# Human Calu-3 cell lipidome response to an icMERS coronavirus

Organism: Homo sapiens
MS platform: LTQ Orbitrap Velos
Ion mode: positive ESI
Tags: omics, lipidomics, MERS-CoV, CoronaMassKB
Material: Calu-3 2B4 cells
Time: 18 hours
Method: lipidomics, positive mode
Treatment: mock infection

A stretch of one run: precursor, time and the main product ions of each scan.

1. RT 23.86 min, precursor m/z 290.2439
109.1189 6% | 121.0626 10% | 135.0536 6% | 149.1022 11% | 150.0682 6% | 163.1047 19% | 175.1152 8% | 177.1804 15% | 178.1434 9% | 190.1599 7% | 191.1606 12% | 192.2441 10% | 206.2337 8% | 227.1484 6% | 248.2920 6% | 271.2653 50% | 272.2562 100% | 273.1327 36%

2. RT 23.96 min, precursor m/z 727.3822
449.8480 2% | 471.2852 3% | 472.0344 3% | 564.8469 2% | 615.4511 2% | 629.6444 7% | 642.3788 6% | 643.2532 2% | 659.4225 3% | 665.1735 2% | 667.7418 7% | 669.3342 100% | 670.3494 2% | 671.3169 2% | 682.7432 3% | 709.5463 11% | 710.4731 3% | 718.7357 3%

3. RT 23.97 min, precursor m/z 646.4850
363.2740 11% | 380.2403 23% | 429.3203 14% | 431.3362 10% | 432.3399 13% | 445.3645 5% | 475.3984 11% | 487.3619 11% | 492.3645 39% | 501.4151 5% | 518.4000 8% | 534.3632 46% | 541.4451 22% | 574.4434 7% | 584.4634 3% | 599.4871 26% | 631.4646 27% | 646.4871 100%

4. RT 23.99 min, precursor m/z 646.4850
363.3186 2% | 431.4903 4% | 432.4534 4% | 475.4315 12% | 487.5309 3% | 492.4436 8% | 517.4813 5% | 518.4769 23% | 526.4532 4% | 534.4344 100% | 535.4683 2% | 541.5999 13% | 560.5335 5% | 574.5859 5% | 599.5580 23% | 628.5873 3% | 631.5312 22% | 632.5876 2%

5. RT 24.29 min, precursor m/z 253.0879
59.0626 31% | 95.0408 5% | 97.1361 5% | 127.0431 5% | 137.0947 8% | 138.1375 9% | 151.1665 12% | 169.1062 8% | 177.1318 6% | 178.1848 5% | 192.9916 43% | 194.9424 73% | 196.1733 21% | 207.1648 9% | 210.9845 53% | 217.1530 11% | 235.0988 100% | 236.1528 23%

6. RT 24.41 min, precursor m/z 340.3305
97.0927 7% | 186.0327 8% | 200.0493 5% | 242.2366 5% | 256.1766 9% | 266.3057 6% | 267.3251 21% | 270.2768 9% | 280.3196 11% | 283.2363 5% | 284.3573 10% | 291.3083 21% | 294.2363 8% | 298.2728 25% | 305.2911 7% | 308.3039 6% | 322.3086 100% | 323.2369 15%

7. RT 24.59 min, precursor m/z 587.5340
282.3228 44% | 289.2525 16% | 305.2700 14% | 306.2894 81% | 370.2740 23% | 434.3519 10% | 446.4856 74% | 447.5274 13% | 499.3056 10% | 501.9134 12% | 513.4514 11% | 527.3956 22% | 529.5366 28% | 543.4521 11% | 551.5062 9% | 559.8405 10% | 569.4396 100% | 570.4211 45%

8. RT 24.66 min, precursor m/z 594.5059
109.1008 4% | 123.1166 2% | 149.1324 3% | 184.1693 3% | 234.0826 4% | 245.2259 9% | 247.2416 4% | 248.0986 6% | 257.1731 4% | 263.2364 20% | 264.1804 9% | 265.2522 5% | 280.2630 16% | 282.2785 29% | 313.2353 100% | 344.1920 40% | 346.2074 85% | 362.2027 7%

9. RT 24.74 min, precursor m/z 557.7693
255.0627 13% | 277.1288 12% | 294.3122 13% | 309.0270 17% | 411.3893 16% | 413.4339 12% | 417.2717 13% | 459.3563 12% | 469.2843 23% | 483.4484 30% | 497.2815 33% | 498.3061 16% | 499.3240 17% | 513.4280 22% | 515.3956 21% | 522.5457 13% | 539.4028 76% | 540.4272 100%

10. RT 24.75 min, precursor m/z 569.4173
192.8235 54% | 288.8928 100% | 355.9590 48% | 429.0725 48% | 569.4141 60%

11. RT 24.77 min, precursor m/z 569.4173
288.3033 100% | 309.1991 4% | 325.1037 4% | 423.3669 9% | 428.4968 33% | 429.2909 8% | 451.4344 4% | 484.0406 8% | 495.4067 5% | 508.6536 5% | 509.4645 23% | 510.5754 5% | 526.6268 8% | 533.6541 5% | 537.4212 5% | 547.4518 5% | 551.4073 43% | 552.4038 18%

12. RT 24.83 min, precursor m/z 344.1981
106.0753 4% | 189.1026 3% | 190.0475 3% | 203.8012 3% | 217.1617 12% | 218.1352 15% | 245.2503 8% | 246.0399 6% | 259.1697 5% | 263.2849 12% | 273.0576 4% | 274.1311 3% | 280.2458 21% | 283.3272 6% | 326.2781 21% | 327.1731 11% | 342.2598 5% | 344.2018 100%

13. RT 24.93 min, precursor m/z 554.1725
327.3207 3% | 368.2567 3% | 369.4024 23% | 371.1558 21% | 413.1462 4% | 414.1330 9% | 449.2565 10% | 451.3621 3% | 480.3520 3% | 492.4540 5% | 493.4058 5% | 494.4082 6% | 498.1156 4% | 518.4292 6% | 519.3457 5% | 535.5299 16% | 536.3876 100% | 537.4169 37%

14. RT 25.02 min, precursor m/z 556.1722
371.1559 22% | 372.2711 12% | 373.1153 100% | 415.1133 36% | 423.3935 13% | 437.5206 14% | 453.7575 9% | 495.4666 29% | 496.4615 22% | 497.4243 8% | 500.2407 10% | 512.4282 9% | 519.8720 16% | 520.8567 25% | 521.5519 12% | 537.4130 31% | 538.4934 94% | 539.4551 51%

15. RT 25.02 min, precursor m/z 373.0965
266.9982 7% | 267.9993 5% | 268.9958 24% | 270.9735 1% | 283.0480 3% | 283.2632 2% | 285.0089 9% | 286.0094 7% | 287.0064 35% | 301.0563 2% | 341.0362 3% | 356.0699 2% | 357.0672 100%

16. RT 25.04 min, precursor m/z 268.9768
109.1489 3% | 111.0784 3% | 114.0477 3% | 123.0757 5% | 135.1107 3% | 149.1532 4% | 156.1531 3% | 163.1265 5% | 170.1898 3% | 177.1660 3% | 184.1897 3% | 198.1327 4% | 209.0512 3% | 233.1928 49% | 234.2469 14% | 250.2395 15% | 251.2010 100% | 252.2135 25%

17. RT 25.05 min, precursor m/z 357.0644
266.9987 7% | 267.9987 9% | 268.9958 15% | 269.9794 1% | 270.9736 1% | 285.0095 10% | 286.0098 12% | 287.0066 23% | 320.2352 1% | 320.2486 1% | 341.0354 2% | 357.0673 100%

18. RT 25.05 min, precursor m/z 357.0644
265.2255 3% | 266.9404 29% | 267.9474 31% | 268.9323 100% | 270.0003 3% | 270.9760 9% | 283.2379 2% | 285.0610 7% | 286.0447 6% | 286.9486 28% | 295.3506 2% | 301.1258 1% | 320.2991 6% | 321.2389 3% | 338.3660 5% | 339.2981 8% | 340.1513 3% | 341.0969 9%

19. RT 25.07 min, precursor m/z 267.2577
97.0645 4% | 98.1039 3% | 111.0801 4% | 224.9789 13% | 248.2455 11% | 267.2585 100%

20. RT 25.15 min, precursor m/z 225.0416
105.0758 2% | 109.1072 6% | 124.1482 2% | 137.1670 2% | 149.1018 2% | 151.1797 4% | 161.1732 2% | 165.1582 3% | 169.2187 3% | 179.1917 6% | 182.2056 3% | 183.1906 9% | 195.0366 2% | 207.0817 46% | 208.1227 14% | 208.9975 100% | 210.2618 3% | 210.9959 11%

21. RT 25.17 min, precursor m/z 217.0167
110.9931 11% | 115.0608 11% | 119.0110 6% | 129.0287 5% | 132.9152 3% | 141.0406 4% | 147.1070 13% | 149.1108 5% | 155.0589 76% | 157.0765 97% | 158.0061 5% | 161.0315 8% | 173.0940 99% | 175.1085 11% | 176.0040 7% | 189.1012 13% | 199.0759 100% | 200.1683 3%

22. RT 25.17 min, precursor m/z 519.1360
110.9805 15% | 140.1444 17% | 147.0659 16% | 149.0445 48% | 271.7414 14% | 281.0504 100% | 299.0598 59% | 404.3303 14% | 419.0337 20% | 431.3935 15% | 445.3711 27% | 454.1764 13% | 459.3816 43%

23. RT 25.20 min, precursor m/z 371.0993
91.0571 2% | 116.9676 2% | 149.0447 6% | 195.0358 14% | 223.0647 1% | 266.9987 73% | 268.9488 1% | 268.9775 4% | 281.0509 12% | 285.0093 100% | 299.0609 6% | 310.3095 1% | 339.0376 4% | 355.0691 90%

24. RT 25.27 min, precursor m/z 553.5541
266.3185 3% | 267.3266 3% | 270.2960 27% | 271.2649 51% | 272.2647 30% | 282.2786 48% | 283.2639 100% | 284.2816 61% | 285.3080 1% | 493.4228 2% | 495.4498 1% | 498.4844 2% | 521.6418 1% | 535.5040 4% | 536.4308 2% | 537.5641 3% | 541.9778 2%

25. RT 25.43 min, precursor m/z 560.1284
541.4838 79% | 542.5729 100%

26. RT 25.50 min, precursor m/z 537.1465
122.0699 28% | 147.0658 21% | 149.0439 54% | 150.0440 28% | 184.0720 61% | 253.1372 26% | 281.0494 71% | 282.0508 100% | 299.0600 41% | 300.0637 52% | 373.8293 24% | 405.3288 72% | 416.0379 54% | 419.8517 59% | 463.3745 83% | 477.3891 75% | 478.8654 68% | 481.6945 21%

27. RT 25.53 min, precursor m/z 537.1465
256.2936 37% | 281.1918 19% | 282.2413 85% | 405.3687 32% | 421.3910 15% | 435.1184 11% | 449.5139 23% | 452.3809 9% | 463.5239 30% | 477.4906 79% | 479.2802 11% | 491.2326 13% | 501.4772 10% | 504.2292 29% | 505.4148 9% | 518.5101 32% | 519.4916 100% | 520.3403 64%

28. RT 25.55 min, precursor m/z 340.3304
109.1104 3% | 186.0200 3% | 200.0695 5% | 242.1564 3% | 256.3243 3% | 267.2538 4% | 269.2370 8% | 281.2777 4% | 284.3195 4% | 295.3319 3% | 298.2487 6% | 305.2536 6% | 309.3862 7% | 312.3786 30% | 322.3251 100% | 323.2650 17% | 324.1776 4% | 325.0612 17%

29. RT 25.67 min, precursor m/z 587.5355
113.8404 9% | 128.9530 14% | 149.0686 8% | 222.9744 8% | 289.0468 7% | 331.3476 12% | 361.3051 9% | 427.2257 8% | 531.2625 100% | 532.2675 16% | 540.1779 9% | 543.1548 8%

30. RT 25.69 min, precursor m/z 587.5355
306.1779 7% | 311.2201 6% | 475.5456 5% | 489.5256 6% | 499.5450 11% | 502.5200 11% | 513.5226 14% | 527.5043 15% | 529.4000 11% | 530.4756 38% | 531.3300 100% | 532.2994 37% | 542.6306 5% | 544.3497 10% | 552.2510 5% | 569.5734 51% | 570.5811 21% | 579.1342 9%

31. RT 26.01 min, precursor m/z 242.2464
88.1028 23% | 102.0859 16% | 123.0699 6% | 136.1735 6% | 142.1394 7% | 144.1543 8% | 152.0429 5% | 168.1400 5% | 178.1923 5% | 182.1307 25% | 183.1592 10% | 186.0515 5% | 198.2295 5% | 200.0398 9% | 201.1390 10% | 224.2471 100% | 225.2576 95% | 226.1202 7%

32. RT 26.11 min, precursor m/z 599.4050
101.0936 2% | 128.9527 6% | 160.8315 2% | 194.8704 3% | 219.1739 84% | 220.1773 100% | 221.1805 37% | 226.9678 2% | 286.0654 3% | 314.2638 3% | 335.8048 3% | 561.4375 3%

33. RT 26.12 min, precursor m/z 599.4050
203.1040 2% | 204.1223 2% | 219.1185 75% | 220.1080 100% | 221.1107 37% | 405.3778 3% | 476.4972 3% | 481.2266 2% | 514.9969 2% | 524.8231 3% | 525.7369 5% | 526.5189 4% | 539.5937 4% | 541.6598 6% | 563.5454 2% | 581.4927 15% | 582.4465 28% | 590.9998 3%

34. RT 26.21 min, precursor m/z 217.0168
109.1155 7% | 114.0879 3% | 115.0369 5% | 119.0817 10% | 123.0555 3% | 133.0372 6% | 135.1788 9% | 146.9881 7% | 154.9946 41% | 156.9922 100% | 157.9392 7% | 161.0485 9% | 172.2083 3% | 172.9956 42% | 175.0448 41% | 175.9280 8% | 189.1846 17% | 198.9944 83%

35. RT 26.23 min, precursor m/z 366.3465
123.0688 16% | 184.1924 17% | 198.1473 12% | 212.2563 11% | 226.2415 16% | 240.2391 24% | 254.2596 19% | 268.2425 31% | 282.2588 19% | 296.3228 28% | 306.1485 15% | 308.3238 14% | 310.3746 22% | 311.2216 10% | 324.3963 37% | 330.3080 10% | 348.3133 100% | 349.3183 46%

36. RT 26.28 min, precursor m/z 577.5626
184.0765 4% | 265.2423 11% | 273.2163 7% | 282.2601 60% | 291.2750 11% | 296.2516 63% | 308.2874 100% | 517.4431 19% | 518.3538 10% | 519.5540 9% | 522.4875 7% | 533.8096 5% | 541.4806 4% | 559.5302 44% | 560.5956 20% | 561.4619 4% | 568.9235 6% | 577.5673 44%

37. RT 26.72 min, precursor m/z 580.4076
297.1468 2% | 353.1887 18% | 395.4521 2% | 469.2559 3% | 478.4566 2% | 495.2794 1% | 496.4183 100% | 497.4049 17% | 522.4323 1% | 524.4077 12% | 525.2809 72% | 525.9633 2% | 562.4083 14% | 563.4333 4% | 564.2586 1%

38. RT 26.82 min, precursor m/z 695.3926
128.9532 9% | 134.8383 4% | 165.0307 13% | 184.0760 5% | 223.1397 5% | 241.0622 8% | 297.1241 13% | 353.1869 91% | 355.6510 5% | 449.2309 6% | 460.9410 4% | 525.2134 23% | 563.4576 6% | 577.9843 4% | 581.0434 5% | 581.2781 100% | 637.3397 86%

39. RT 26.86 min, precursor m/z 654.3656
196.0538 3% | 317.3126 2% | 364.3189 1% | 510.3788 1% | 511.4955 5% | 564.3729 2% | 569.2933 5% | 570.4269 2% | 593.4095 4% | 594.5674 6% | 595.5135 1% | 596.5057 6% | 597.3685 3% | 598.3323 2% | 616.5696 2% | 618.7178 3% | 636.6733 14% | 637.4395 100%

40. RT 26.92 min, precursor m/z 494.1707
199.0702 3% | 282.2687 3% | 338.3669 5% | 339.3847 19% | 340.3609 7% | 406.4153 6% | 409.0803 5% | 412.3334 3% | 421.3265 6% | 434.4215 7% | 436.3953 4% | 445.1708 6% | 451.6914 3% | 458.5088 11% | 474.4248 5% | 475.4094 100% | 476.4094 93% | 477.4006 13%

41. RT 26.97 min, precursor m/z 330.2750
129.0327 4% | 149.0984 5% | 174.9874 5% | 176.0569 4% | 213.2527 5% | 252.0399 5% | 253.0426 6% | 256.1261 5% | 268.2346 4% | 270.2031 42% | 271.2709 5% | 285.2429 4% | 288.2135 4% | 294.2867 4% | 295.1906 6% | 311.3213 26% | 312.2659 100% | 313.2205 44%

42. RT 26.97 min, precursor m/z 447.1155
147.0653 11% | 149.0447 29% | 149.0628 4% | 150.0431 4% | 151.0414 9% | 167.0553 3% | 223.0626 4% | 225.0435 5% | 227.0388 4% | 326.9829 10% | 341.0176 17% | 342.0178 15% | 343.0149 100% | 344.9944 2% | 359.0284 11% | 360.0301 9% | 361.0257 60% | 431.0867 5%

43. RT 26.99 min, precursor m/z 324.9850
309.9628 1% | 324.9864 100%

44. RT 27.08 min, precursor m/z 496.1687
184.0620 8% | 255.0938 5% | 338.2867 5% | 355.4400 9% | 407.3922 6% | 410.6852 12% | 411.3166 8% | 436.4254 7% | 438.2668 11% | 439.3536 8% | 440.2792 10% | 452.1194 6% | 461.5353 8% | 467.5711 5% | 477.4491 27% | 478.4237 100% | 479.4589 47% | 487.7655 5%

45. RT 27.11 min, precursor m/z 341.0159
135.1277 6% | 219.1821 3% | 235.2185 3% | 249.2955 5% | 267.3174 4% | 271.3125 10% | 281.2700 6% | 283.2607 5% | 285.2688 5% | 294.3634 3% | 295.3594 4% | 298.3611 5% | 299.3091 8% | 313.3214 23% | 323.3500 34% | 324.9899 100% | 326.0634 21% | 327.2875 3%

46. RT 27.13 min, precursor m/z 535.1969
254.1898 9% | 394.7533 6% | 419.4509 7% | 453.3195 7% | 461.2752 8% | 463.1434 7% | 474.4720 7% | 475.5154 46% | 476.5226 15% | 477.5212 34% | 491.1832 10% | 494.2536 6% | 498.7018 8% | 499.5784 15% | 516.5685 27% | 517.4820 100% | 518.5344 28% | 527.2822 10%

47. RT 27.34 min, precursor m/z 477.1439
96.0951 39% | 121.1002 45% | 128.9533 100% | 151.1528 36% | 180.0267 37% | 219.0990 34% | 223.1558 38% | 224.1622 37% | 322.3398 52% | 364.3344 46% | 377.2624 52% | 386.2360 63% | 418.3723 83% | 459.3785 63%

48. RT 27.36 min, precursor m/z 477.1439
357.1867 4% | 377.3976 8% | 389.4636 6% | 392.2611 7% | 403.4942 5% | 415.4561 6% | 417.4412 14% | 419.4335 19% | 421.3498 15% | 431.4524 4% | 433.3854 5% | 435.0379 6% | 441.4314 18% | 442.4266 17% | 458.4681 22% | 459.4517 100% | 460.4343 32% | 461.5183 5%

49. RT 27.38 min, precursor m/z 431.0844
161.0085 1% | 312.3298 1% | 319.1001 2% | 320.9727 3% | 341.0303 15% | 342.0217 16% | 343.0094 100% | 343.8539 1% | 359.0457 2% | 360.1053 3% | 361.0020 14% | 375.2685 3% | 413.4088 4%

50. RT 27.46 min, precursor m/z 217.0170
89.0760 2% | 111.0877 5% | 115.0615 6% | 119.1159 4% | 121.1584 2% | 133.1451 4% | 135.1411 6% | 147.1426 11% | 155.1083 63% | 157.0613 100% | 158.0080 3% | 161.1606 8% | 173.1514 60% | 173.9205 2% | 175.1021 23% | 176.0380 18% | 189.2267 8% | 199.0748 82%

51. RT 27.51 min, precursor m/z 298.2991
151.1529 2% | 164.0959 2% | 165.1869 2% | 167.1963 2% | 171.0599 2% | 179.0846 2% | 185.1355 2% | 199.2439 3% | 200.1671 2% | 213.1899 2% | 214.2451 2% | 227.2753 2% | 242.2755 3% | 261.2297 4% | 262.2608 4% | 263.2521 51% | 280.3042 10% | 281.2451 100%

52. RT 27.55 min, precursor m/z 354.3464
102.9957 77% | 109.1170 3% | 125.1114 3% | 151.0373 3% | 175.0133 48% | 240.2956 4% | 264.2800 3% | 267.0470 33% | 269.0506 4% | 285.0238 10% | 291.2262 4% | 294.2793 7% | 308.3117 4% | 318.3463 10% | 319.3593 12% | 324.3153 5% | 336.3320 100% | 337.3177 47%

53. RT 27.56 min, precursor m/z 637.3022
133.0856 1% | 147.1167 1% | 165.0312 1% | 184.0740 1% | 189.1642 1% | 241.0618 1% | 260.9921 1% | 295.1100 1% | 297.1242 1% | 337.0236 5% | 353.1871 7% | 393.0859 17% | 449.1486 2% | 469.1160 3% | 525.1783 18% | 581.2404 45% | 637.3027 100%

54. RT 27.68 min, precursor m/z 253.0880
59.0238 18% | 97.0827 5% | 111.0718 6% | 137.1774 4% | 138.1165 5% | 151.0922 8% | 155.1665 5% | 165.1978 4% | 169.1194 6% | 193.1385 28% | 195.0687 42% | 196.1902 26% | 210.2528 5% | 211.0888 44% | 217.1896 22% | 218.2286 5% | 235.1678 100% | 236.2161 16%

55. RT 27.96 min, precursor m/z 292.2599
110.9919 5% | 121.1503 6% | 123.0996 12% | 128.9691 5% | 151.1575 7% | 153.1257 8% | 164.2107 6% | 193.1970 11% | 196.2286 5% | 207.0719 21% | 232.1629 17% | 233.0441 5% | 249.9577 10% | 251.1254 5% | 257.3102 11% | 273.3391 12% | 274.2482 100% | 275.2122 35%

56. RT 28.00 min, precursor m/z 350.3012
111.0115 11% | 137.1007 11% | 149.0462 9% | 212.2080 14% | 236.2647 9% | 264.9047 10% | 280.1847 8% | 290.2053 17% | 291.3069 11% | 292.3334 18% | 293.2213 14% | 294.2146 11% | 308.2449 19% | 314.2946 19% | 320.3913 15% | 332.3062 94% | 333.2459 100% | 341.1978 9%

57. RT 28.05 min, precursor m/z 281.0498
95.0880 2% | 123.1261 2% | 128.0549 3% | 135.0211 2% | 137.0219 3% | 142.0962 3% | 151.1246 3% | 156.0725 3% | 165.0333 4% | 170.1205 3% | 179.1119 4% | 210.1713 3% | 221.2080 3% | 245.1883 39% | 246.1984 17% | 262.2198 8% | 263.1945 100% | 264.1821 47%

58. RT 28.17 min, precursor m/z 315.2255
109.0293 4% | 117.0490 25% | 175.0814 4% | 187.0837 11% | 201.1837 4% | 212.1958 6% | 217.0793 4% | 231.2594 5% | 241.1818 9% | 245.1998 4% | 255.1528 14% | 257.1578 14% | 271.1622 4% | 273.1440 4% | 285.3492 4% | 287.2432 7% | 297.2897 100% | 298.2986 9%

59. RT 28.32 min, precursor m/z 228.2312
83.0934 5% | 88.0332 8% | 97.0744 5% | 102.1179 7% | 111.0861 8% | 128.0471 23% | 129.1458 6% | 144.0719 4% | 168.0332 11% | 169.1267 7% | 170.1179 8% | 175.1363 38% | 180.9588 5% | 182.2302 5% | 186.1634 12% | 193.1054 71% | 210.0509 43% | 211.1855 100%

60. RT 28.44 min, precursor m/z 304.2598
109.0169 9% | 110.9720 11% | 149.9068 10% | 164.8674 25% | 182.1302 14% | 206.1790 11% | 207.0642 14% | 222.8135 15% | 244.0523 23% | 246.2571 14% | 248.1546 27% | 261.1975 15% | 262.7117 20% | 269.1162 33% | 276.1714 14% | 286.0707 94% | 287.1339 100% | 296.0359 13%
